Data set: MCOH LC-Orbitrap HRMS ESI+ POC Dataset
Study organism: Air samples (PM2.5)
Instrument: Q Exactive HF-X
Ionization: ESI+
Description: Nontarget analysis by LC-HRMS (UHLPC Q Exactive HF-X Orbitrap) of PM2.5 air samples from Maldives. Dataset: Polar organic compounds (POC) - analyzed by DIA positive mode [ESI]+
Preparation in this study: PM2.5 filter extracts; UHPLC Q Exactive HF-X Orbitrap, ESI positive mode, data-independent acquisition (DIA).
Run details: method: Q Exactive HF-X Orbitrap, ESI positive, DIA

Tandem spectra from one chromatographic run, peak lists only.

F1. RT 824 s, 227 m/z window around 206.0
strong (50-100%): 105.035 | medium (15-50%): 51.023,95.054,100.116 | weak (0-15%): 50.016,53.039,55.055,77.041,91.060,106.038

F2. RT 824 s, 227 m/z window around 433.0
strong (50-100%): 55.055,100.116,163.076 | medium (15-50%): 83.093,95.054,98.988,105.035,210.149,365.136 | weak (0-15%): 182.154

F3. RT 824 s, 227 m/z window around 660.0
strong (50-100%): 100.116,182.154 | medium (15-50%): 83.093,209.165,210.149 | weak (0-15%): 55.055,101.118,111.044,128.071,139.087

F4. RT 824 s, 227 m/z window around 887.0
strong (50-100%): 128.954,164.921 | medium (15-50%): 80.955,81.077,87.050,89.066,95.090,101.062,210.149,343.132

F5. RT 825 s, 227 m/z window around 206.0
strong (50-100%): 105.035 | medium (15-50%): 51.023,95.054,100.116 | weak (0-15%): 50.016,53.039,55.055,77.041,91.060,106.038

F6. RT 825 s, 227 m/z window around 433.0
strong (50-100%): 55.055,100.116,163.076 | medium (15-50%): 83.093,95.054,98.988,105.035,182.154,210.149,365.137

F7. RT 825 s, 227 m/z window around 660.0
strong (50-100%): 100.116 | medium (15-50%): 83.093,182.154,209.165,210.149 | weak (0-15%): 55.055,101.118,111.044,128.071,139.087

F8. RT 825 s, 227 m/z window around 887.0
strong (50-100%): 128.954,164.921 | medium (15-50%): 81.077,87.050,89.066,95.090,96.925,101.062,210.149,343.132

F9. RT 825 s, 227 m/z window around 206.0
strong (50-100%): 105.035 | medium (15-50%): 51.023,95.054,100.116 | weak (0-15%): 50.016,53.039,55.055,77.041,91.060,106.038

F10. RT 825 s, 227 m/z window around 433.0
strong (50-100%): 55.055,100.116,105.035,163.076 | medium (15-50%): 83.093,95.054,98.988,182.154,210.149,365.137

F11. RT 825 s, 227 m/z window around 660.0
strong (50-100%): 100.116,182.154 | medium (15-50%): 209.165,210.149 | weak (0-15%): 55.055,83.093,101.118,111.044,128.071,139.087

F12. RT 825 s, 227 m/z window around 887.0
strong (50-100%): 128.954,164.921 | medium (15-50%): 81.078,87.050,89.066,95.090,96.925,101.062,210.150,343.132
